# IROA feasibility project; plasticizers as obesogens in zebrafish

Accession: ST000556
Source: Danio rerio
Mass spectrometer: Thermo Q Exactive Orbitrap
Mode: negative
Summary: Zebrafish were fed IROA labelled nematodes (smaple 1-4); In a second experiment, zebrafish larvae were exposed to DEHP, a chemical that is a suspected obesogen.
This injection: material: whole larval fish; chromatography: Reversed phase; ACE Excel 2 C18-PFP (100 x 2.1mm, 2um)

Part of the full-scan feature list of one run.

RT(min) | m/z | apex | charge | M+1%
0.67 | 216.939 | 2.3e5 | - | -
0.67 | 110.970 | 2.1e6 | - | -
0.67 | 222.050 | 5.1e5 | 1 | 7
0.67 | 164.947 | 4.9e5 | - | -
0.67 | 186.929 | 3.7e5 | - | -
0.67 | 228.960 | 3.4e5 | 1 | 7
0.67 | 201.968 | 2.3e5 | - | -
0.67 | 172.022 | 7.9e5 | - | -
0.67 | 232.944 | 4.3e5 | - | -
0.67 | 254.926 | 4.0e5 | - | -
0.67 | 322.915 | 2.5e5 | - | -
0.67 | 241.091 | 2.1e5 | - | -
0.68 | 231.099 | 2.8e6 | 1 | 8
0.68 | 164.957 | 1.8e6 | - | -
0.68 | 154.062 | 1.7e6 | 1 | 6
0.68 | 104.035 | 8.9e5 | 1 | 3
0.68 | 172.958 | 4.6e5 | - | -
0.68 | 185.094 | 3.0e5 | - | -
0.68 | 230.092 | 2.4e5 | - | -
0.68 | 102.956 | 7.1e5 | - | -
0.68 | 104.954 | 2.3e5 | - | -
0.68 | 161.993 | 2.1e5 | - | -
0.68 | 218.963 | 1.9e5 | - | -
0.68 | 208.947 | 9.6e5 | 1 | 3
0.68 | 146.946 | 6.8e5 | 1 | 1
0.68 | 154.919 | 2.9e5 | - | -
0.68 | 320.924 | 2.7e5 | - | -
0.68 | 118.951 | 2.1e5 | - | -
0.68 | 118.942 | 1.9e5 | - | -
0.68 | 283.071 | 1.6e5 | - | -
0.69 | 221.069 | 3.3e6 | 1 | 7
0.69 | 96.960 | 2.6e6 | - | -
0.69 | 154.928 | 1.8e6 | - | -
0.69 | 208.936 | 9.2e5 | - | -
0.69 | 216.928 | 8.1e5 | - | -
0.69 | 156.925 | 6.0e5 | - | -
0.69 | 131.046 | 5.1e5 | 1 | 7
0.69 | 216.919 | 4.2e5 | - | -
0.69 | 220.064 | 3.1e5 | - | -
0.69 | 72.992 | 2.9e5 | - | -
0.69 | 210.932 | 2.7e5 | - | -
0.69 | 212.886 | 2.6e5 | - | -
0.69 | 274.888 | 2.1e5 | - | -
0.69 | 286.911 | 2.0e5 | 1 | 16
0.69 | 191.067 | 2.0e5 | - | -
0.69 | 198.917 | 1.7e5 | - | -
0.69 | 214.883 | 1.7e5 | - | -
0.69 | 96.969 | 7.6e6 | 1 | 0
0.69 | 173.104 | 7.3e5 | 1 | 8
0.69 | 92.928 | 6.0e5 | - | -
0.69 | 259.022 | 5.8e5 | 1 | 9
0.69 | 78.958 | 4.1e5 | - | -
0.69 | 94.924 | 4.0e5 | - | -
0.69 | 314.906 | 2.6e5 | - | -
0.69 | 194.946 | 2.1e6 | - | -
0.69 | 176.936 | 8.7e5 | - | -
0.69 | 194.937 | 3.1e5 | - | -
0.69 | 346.878 | 2.5e5 | 1 | 20
0.69 | 252.925 | 1.7e5 | - | -
0.70 | 186.965 | 2.1e6 | 1 | 2
0.70 | 209.081 | 4.7e5 | 1 | 5
0.70 | 167.997 | 2.8e5 | - | -
0.70 | 116.983 | 3.6e6 | - | -
0.70 | 132.030 | 2.6e6 | 1 | 5
0.70 | 132.946 | 2.3e6 | - | -
0.70 | 124.007 | 1.4e6 | 1 | 2
0.70 | 134.943 | 7.8e5 | - | -
0.70 | 214.049 | 1.8e5 | - | -
0.71 | 80.974 | 1.2e6 | 1 | 2
0.71 | 191.020 | 2.4e5 | 1 | 4
0.71 | 171.006 | 2.2e5 | - | -
0.71 | 100.988 | 1.7e5 | - | -
0.71 | 147.030 | 1.6e5 | - | -
0.71 | 197.039 | 5.1e6 | 1 | 0
0.71 | 116.025 | 2.2e5 | - | -
0.71 | 154.898 | 2.4e5 | - | -
0.72 | 145.061 | 2.6e6 | 1 | 7
0.72 | 232.974 | 3.0e5 | - | -
0.72 | 277.034 | 2.2e5 | 1 | 10
0.72 | 210.972 | 1.7e5 | - | -
0.72 | 295.047 | 1.7e5 | - | -
0.72 | 215.033 | 2.5e6 | 1 | 7
0.72 | 197.807 | 2.2e6 | 1 | 3
0.72 | 195.810 | 1.8e6 | 1 | 2
0.72 | 160.842 | 3.6e5 | - | -
0.72 | 162.839 | 3.3e5 | - | -
0.72 | 184.985 | 3.2e5 | - | -
0.72 | 204.980 | 8.3e5 | 1 | 5
0.72 | 203.983 | 2.3e5 | - | -
0.73 | 118.051 | 6.8e5 | 1 | 4
0.73 | 164.927 | 1.9e5 | - | -
0.73 | 140.994 | 1.8e5 | 1 | 15
0.73 | 225.062 | 3.0e5 | 1 | 9
0.73 | 89.024 | 1.8e5 | - | -
0.74 | 202.998 | 3.6e6 | - | -
0.74 | 202.002 | 2.6e6 | - | -
0.74 | 247.004 | 1.1e6 | 1 | 4
0.74 | 177.002 | 9.8e5 | 1 | 3
0.74 | 179.056 | 7.0e5 | 1 | 10
0.74 | 176.005 | 5.1e5 | - | -
0.74 | 204.017 | 3.3e5 | - | -
0.74 | 131.998 | 2.8e5 | - | -
0.74 | 140.976 | 1.6e5 | - | -
0.74 | 132.995 | 1.1e6 | - | -
0.74 | 246.008 | 1.1e6 | - | -
0.74 | 201.005 | 6.6e5 | - | -
0.74 | 114.984 | 4.7e5 | - | -
0.74 | 245.012 | 4.2e5 | - | -
0.74 | 205.013 | 3.9e5 | - | -
0.74 | 290.015 | 2.8e5 | - | -
0.74 | 105.017 | 2.5e5 | - | -
0.74 | 291.013 | 2.3e5 | - | -
0.74 | 146.046 | 2.7e6 | 1 | 6
0.75 | 204.994 | 2.7e5 | - | -
0.75 | 302.100 | 2.3e5 | 1 | 14
0.75 | 324.092 | 2.0e5 | 1 | 15
0.75 | 191.946 | 2.8e5 | - | -
0.75 | 173.966 | 2.4e5 | 1 | 10
0.75 | 129.976 | 2.3e5 | 1 | 4
0.75 | 233.009 | 2.2e5 | - | -
0.75 | 203.998 | 1.8e5 | - | -
0.76 | 146.966 | 4.7e5 | - | -
0.76 | 189.001 | 2.1e5 | - | -
0.76 | 190.998 | 1.9e5 | - | -
0.76 | 232.013 | 1.6e5 | - | -
0.77 | 164.039 | 9.5e5 | 1 | 6
0.77 | 174.088 | 2.8e5 | 1 | 6
0.77 | 404.105 | 2.7e5 | 1 | 13
0.78 | 431.105 | 8.5e5 | 1 | 15
0.78 | 387.113 | 7.3e5 | 1 | 16
0.78 | 341.109 | 4.9e5 | 1 | 14
0.78 | 161.045 | 2.8e5 | 1 | 8
0.78 | 89.075 | 1.6e5 | - | -
0.79 | 308.099 | 6.8e5 | 1 | 14
0.79 | 354.061 | 1.9e5 | 1 | 16
0.80 | 157.037 | 5.3e5 | 1 | 5
0.80 | 89.991 | 6.4e5 | - | -
0.83 | 152.986 | 4.4e5 | 1 | 4
0.83 | 194.103 | 2.6e5 | 1 | 9
0.83 | 282.082 | 2.5e5 | 1 | 10
0.83 | 110.976 | 2.0e5 | - | -
0.83 | 105.019 | 2.4e5 | - | -
0.85 | 593.157 | 1.6e6 | 1 | 25
0.85 | 503.160 | 3.9e5 | 1 | 21
0.85 | 617.152 | 2.0e5 | - | -
0.85 | 549.168 | 1.9e6 | 1 | 22
0.85 | 539.140 | 1.8e5 | 1 | 22
0.86 | 387.113 | 2.9e5 | 1 | 17
0.86 | 431.105 | 1.8e5 | 1 | 18
0.88 | 118.998 | 6.2e5 | 1 | 4
0.88 | 75.008 | 2.6e5 | - | -
0.88 | 133.992 | 2.3e5 | - | -
0.89 | 130.062 | 7.3e5 | 1 | 5
0.89 | 133.081 | 5.8e5 | 1 | 5
0.89 | 88.040 | 3.3e5 | 1 | 2
0.89 | 91.059 | 2.3e5 | - | -
0.90 | 198.049 | 2.1e5 | - | -
0.90 | 178.984 | 1.6e5 | 1 | 4
0.99 | 280.104 | 2.5e5 | 1 | 13
1.05 | 133.014 | 1.1e6 | 1 | 5
1.08 | 196.073 | 7.3e5 | 1 | 9
1.09 | 203.056 | 2.2e6 | 1 | 8
1.14 | 89.075 | 1.7e5 | - | -
1.16 | 175.025 | 4.4e5 | 1 | 7
1.16 | 78.985 | 2.9e5 | - | -
1.21 | 89.024 | 3.1e6 | 1 | 4
1.21 | 157.011 | 4.3e5 | 1 | 6
1.21 | 218.982 | 2.4e5 | - | -
1.21 | 201.038 | 2.1e5 | 1 | 7
1.21 | 201.001 | 1.8e5 | - | -
1.24 | 72.992 | 2.8e5 | 1 | 2
1.27 | 88.003 | 2.5e5 | - | -
1.41 | 174.041 | 8.7e5 | 1 | 7
1.41 | 88.983 | 2.0e5 | - | -
1.45 | 89.010 | 1.6e5 | - | -
1.46 | 150.042 | 1.4e6 | 1 | 5
1.48 | 89.075 | 1.9e5 | - | -
1.59 | 89.010 | 1.7e5 | - | -
1.63 | 89.075 | 1.6e5 | - | -
1.65 | 218.946 | 2.7e5 | - | -
1.71 | 89.991 | 7.4e5 | - | -
1.76 | 90.992 | 2.9e5 | - | -
1.76 | 312.942 | 1.6e5 | - | -
1.77 | 128.035 | 7.8e5 | 1 | 6
1.77 | 89.009 | 1.6e5 | - | -
1.77 | 89.075 | 1.7e5 | - | -
1.79 | 167.021 | 3.1e6 | 1 | 6
1.79 | 257.016 | 4.4e5 | 1 | 8
1.81 | 89.991 | 7.5e5 | - | -
1.81 | 89.075 | 1.6e5 | - | -
1.83 | 88.983 | 1.9e5 | - | -
1.84 | 280.991 | 2.6e5 | - | -
1.84 | 223.036 | 2.0e5 | - | -
1.84 | 225.031 | 2.0e5 | - | -
1.85 | 179.029 | 4.5e5 | - | -
1.85 | 414.978 | 1.8e5 | - | -
1.85 | 197.039 | 4.8e7 | 1 | 0
1.85 | 116.025 | 1.9e6 | - | -
1.85 | 196.037 | 1.4e6 | - | -
1.85 | 191.020 | 3.7e5 | 1 | 8
1.85 | 90.018 | 3.4e5 | - | -
1.85 | 265.027 | 2.9e5 | - | -
1.86 | 417.068 | 8.0e5 | - | -
1.86 | 309.017 | 1.2e6 | - | -
1.86 | 134.036 | 1.8e5 | - | -
1.87 | 219.022 | 3.0e5 | - | -
1.91 | 72.992 | 2.0e5 | - | -
1.99 | 135.031 | 1.1e6 | 1 | 6
2.01 | 89.075 | 1.6e5 | - | -
2.15 | 89.075 | 1.9e5 | - | -
2.15 | 88.899 | 1.7e5 | - | -
2.16 | 89.991 | 7.7e5 | - | -
2.16 | 88.965 | 1.7e5 | - | -
2.20 | 152.047 | 2.8e5 | - | -
2.20 | 88.982 | 2.3e5 | - | -
2.25 | 121.033 | 2.2e6 | - | -
2.25 | 117.019 | 2.4e5 | - | -
2.41 | 89.009 | 1.6e5 | - | -
2.44 | 151.026 | 6.3e5 | 1 | 6
2.51 | 72.992 | 1.9e5 | - | -
2.55 | 136.108 | 1.6e5 | - | -
2.58 | 89.010 | 1.6e5 | - | -
2.62 | 89.075 | 2.1e5 | - | -
2.62 | 88.899 | 1.6e5 | - | -
2.66 | 88.965 | 1.7e5 | - | -
2.76 | 89.991 | 7.7e5 | - | -
2.76 | 89.009 | 1.6e5 | - | -
2.77 | 89.075 | 1.8e5 | - | -
2.78 | 243.061 | 2.4e5 | 1 | 12
2.82 | 89.075 | 2.1e5 | - | -
2.83 | 88.899 | 1.7e5 | - | -
2.84 | 88.965 | 1.6e5 | - | -
2.94 | 72.992 | 1.8e5 | - | -
2.98 | 89.075 | 1.6e5 | - | -
2.99 | 146.961 | 2.1e5 | - | -
3.05 | 72.992 | 1.6e5 | - | -
3.10 | 88.965 | 1.7e5 | - | -
3.11 | 89.010 | 1.7e5 | - | -
3.13 | 90.992 | 3.3e5 | 1 | 4
3.13 | 89.075 | 1.7e5 | - | -
3.18 | 89.009 | 1.6e5 | - | -
3.21 | 89.075 | 1.9e5 | - | -
3.21 | 72.992 | 1.8e5 | - | -
3.21 | 88.899 | 1.6e5 | - | -
3.22 | 320.063 | 3.7e5 | - | -
3.27 | 88.965 | 1.8e5 | - | -
3.37 | 72.992 | 1.8e5 | - | -
3.41 | 186.087 | 9.4e5 | - | -
3.41 | 180.066 | 4.8e5 | - | -
3.41 | 254.073 | 1.8e5 | - | -
3.41 | 89.991 | 8.0e5 | - | -
3.41 | 220.939 | 5.3e5 | - | -
3.42 | 88.899 | 1.7e5 | - | -
3.45 | 89.010 | 1.9e5 | - | -
3.45 | 72.992 | 1.7e5 | - | -
3.45 | 129.019 | 1.6e5 | 1 | 9
3.49 | 72.992 | 1.7e5 | - | -
3.56 | 89.010 | 1.6e5 | - | -
3.58 | 72.992 | 1.8e5 | - | -
3.58 | 178.037 | 5.3e5 | - | -
3.59 | 89.075 | 1.9e5 | - | -
3.59 | 180.052 | 2.7e5 | - | -
3.59 | 88.899 | 1.7e5 | - | -
3.65 | 88.965 | 1.6e5 | - | -
3.66 | 72.992 | 1.7e5 | - | -
3.67 | 89.010 | 1.7e5 | - | -
3.67 | 88.983 | 2.7e5 | - | -
3.69 | 72.992 | 1.6e5 | - | -
3.72 | 88.965 | 1.7e5 | - | -
3.73 | 89.075 | 1.7e5 | - | -
3.74 | 90.992 | 3.1e5 | - | -
3.81 | 89.991 | 7.7e5 | - | -
3.81 | 89.075 | 1.6e5 | - | -
3.83 | 88.983 | 2.5e5 | - | -
3.84 | 72.992 | 1.7e5 | - | -
3.90 | 88.966 | 1.7e5 | - | -
3.93 | 89.075 | 1.7e5 | - | -
3.94 | 89.010 | 1.8e5 | - | -
3.94 | 72.992 | 1.6e5 | - | -
4.00 | 89.009 | 1.7e5 | - | -
4.07 | 156.975 | 4.3e5 | - | -
4.07 | 89.076 | 1.9e5 | - | -
4.12 | 306.926 | 6.2e5 | - | -
4.12 | 88.965 | 1.7e5 | - | -
4.12 | 89.075 | 1.9e5 | - | -
4.16 | 72.992 | 1.7e5 | - | -
4.17 | 89.075 | 2.3e5 | - | -
4.17 | 88.899 | 1.8e5 | - | -
4.17 | 89.991 | 8.0e5 | - | -
4.17 | 89.010 | 1.7e5 | - | -
4.18 | 89.076 | 1.6e5 | - | -
4.20 | 88.965 | 1.6e5 | - | -
4.28 | 88.965 | 1.7e5 | - | -
4.31 | 89.075 | 2.3e5 | - | -
4.32 | 88.899 | 2.1e5 | - | -
4.32 | 89.074 | 1.9e5 | - | -
4.32 | 90.992 | 3.3e5 | - | -
4.32 | 89.010 | 1.7e5 | - | -
4.36 | 72.992 | 1.8e5 | - | -
4.36 | 88.983 | 2.3e5 | - | -
4.38 | 89.991 | 8.1e5 | - | -
4.42 | 89.075 | 1.9e5 | - | -
4.44 | 88.965 | 1.6e5 | - | -
4.55 | 172.940 | 1.8e5 | - | -
4.57 | 72.992 | 1.6e5 | - | -
4.60 | 312.942 | 1.8e5 | - | -
4.62 | 88.965 | 1.8e5 | - | -
4.62 | 88.983 | 2.2e5 | - | -
4.64 | 88.966 | 1.6e5 | - | -
4.65 | 72.992 | 1.7e5 | - | -
4.70 | 90.992 | 3.3e5 | - | -
4.71 | 89.075 | 1.9e5 | - | -
4.72 | 88.899 | 1.6e5 | - | -
4.77 | 89.075 | 1.7e5 | - | -
4.78 | 72.992 | 1.6e5 | - | -
4.80 | 89.010 | 1.7e5 | - | -
4.81 | 72.992 | 1.6e5 | - | -
4.81 | 89.991 | 8.3e5 | - | -
4.81 | 88.983 | 2.3e5 | - | -
4.87 | 88.983 | 2.7e5 | - | -
4.89 | 72.992 | 1.7e5 | - | -
4.89 | 89.075 | 1.6e5 | - | -
4.94 | 89.010 | 1.6e5 | - | -
4.96 | 88.983 | 2.6e5 | - | -
4.99 | 89.075 | 2.0e5 | - | -
5.01 | 89.010 | 1.8e5 | - | -
5.03 | 90.992 | 3.2e5 | - | -
5.05 | 262.935 | 2.7e5 | - | -
5.11 | 72.992 | 1.6e5 | - | -
5.13 | 88.983 | 2.6e5 | - | -
5.21 | 88.983 | 2.4e5 | - | -
5.21 | 89.009 | 1.6e5 | - | -
5.22 | 88.965 | 1.8e5 | - | -
5.31 | 89.010 | 1.6e5 | - | -
5.33 | 90.992 | 3.2e5 | 1 | 2
5.35 | 252.074 | 7.2e5 | 1 | 10
5.35 | 89.010 | 1.7e5 | - | -
5.36 | 342.070 | 2.3e5 | 1 | 22
5.39 | 89.991 | 8.1e5 | - | -
5.41 | 88.988 | 3.6e7 | - | -
5.43 | 90.992 | 3.2e5 | - | -
5.44 | 88.899 | 1.8e5 | - | -
5.44 | 89.010 | 1.6e5 | - | -
5.44 | 89.075 | 2.0e5 | - | -
5.48 | 89.075 | 1.9e5 | - | -
5.49 | 88.899 | 1.7e5 | - | -
5.53 | 89.075 | 1.6e5 | - | -
5.55 | 72.992 | 1.8e5 | - | -
5.57 | 72.992 | 1.9e5 | - | -
5.57 | 89.075 | 1.6e5 | - | -
5.67 | 89.991 | 7.4e5 | - | -
5.75 | 89.075 | 2.0e5 | - | -
5.77 | 88.003 | 3.1e5 | - | -
5.81 | 85.004 | 4.7e5 | - | -
5.86 | 88.982 | 1.6e5 | - | -
6.02 | 85.004 | 5.8e5 | - | -
6.07 | 88.983 | 1.7e5 | - | -
6.09 | 85.004 | 6.5e5 | - | -
6.09 | 72.992 | 4.8e5 | - | -
6.09 | 83.024 | 1.9e5 | 1 | 6
6.10 | 100.004 | 8.5e5 | - | -
6.10 | 357.067 | 3.3e5 | 1 | 16
6.10 | 267.074 | 3.2e6 | 1 | 11
6.10 | 335.060 | 2.8e5 | 1 | 13
6.15 | 103.003 | 2.7e5 | - | -
6.15 | 83.024 | 2.0e5 | - | -
6.23 | 372.080 | 1.6e5 | 1 | 16
6.24 | 282.084 | 7.9e5 | 1 | 12
6.24 | 130.014 | 3.4e5 | - | -
6.28 | 170.092 | 1.8e6 | 1 | 3
6.28 | 164.072 | 7.6e5 | 1 | 11
6.28 | 238.079 | 3.5e5 | 1 | 5
6.36 | 89.991 | 4.2e5 | - | -
6.37 | 251.079 | 4.0e5 | 1 | 11
6.41 | 266.089 | 2.7e5 | 1 | 12
6.46 | 88.003 | 7.5e5 | - | -
6.46 | 173.045 | 2.2e5 | 1 | 7
6.46 | 114.019 | 1.7e5 | - | -
6.62 | 84.008 | 3.2e5 | - | -
6.63 | 287.088 | 8.1e5 | 1 | 14
6.63 | 241.082 | 4.2e5 | 1 | 11
6.63 | 277.059 | 2.1e5 | 1 | 13
6.71 | 242.114 | 2.2e5 | - | -
6.75 | 143.071 | 2.3e5 | 1 | 9
6.78 | 234.096 | 1.8e5 | 1 | 14
6.78 | 242.114 | 3.3e5 | - | -
6.80 | 113.035 | 1.8e5 | - | -
6.81 | 157.051 | 1.9e5 | 1 | 7
6.91 | 141.030 | 2.0e5 | - | -
6.93 | 234.062 | 2.9e5 | - | -
6.95 | 236.079 | 7.0e5 | - | -
6.95 | 238.094 | 2.1e5 | 1 | 8
7.00 | 294.084 | 1.3e6 | 1 | 11
7.00 | 234.062 | 3.5e5 | - | -
7.00 | 362.072 | 1.6e5 | 1 | 15
7.04 | 145.051 | 8.9e5 | 1 | 7
7.12 | 83.024 | 5.1e5 | - | -
7.36 | 132.868 | 3.4e5 | - | -
7.36 | 134.865 | 3.3e5 | - | -
7.39 | 294.084 | 2.0e7 | 1 | 13
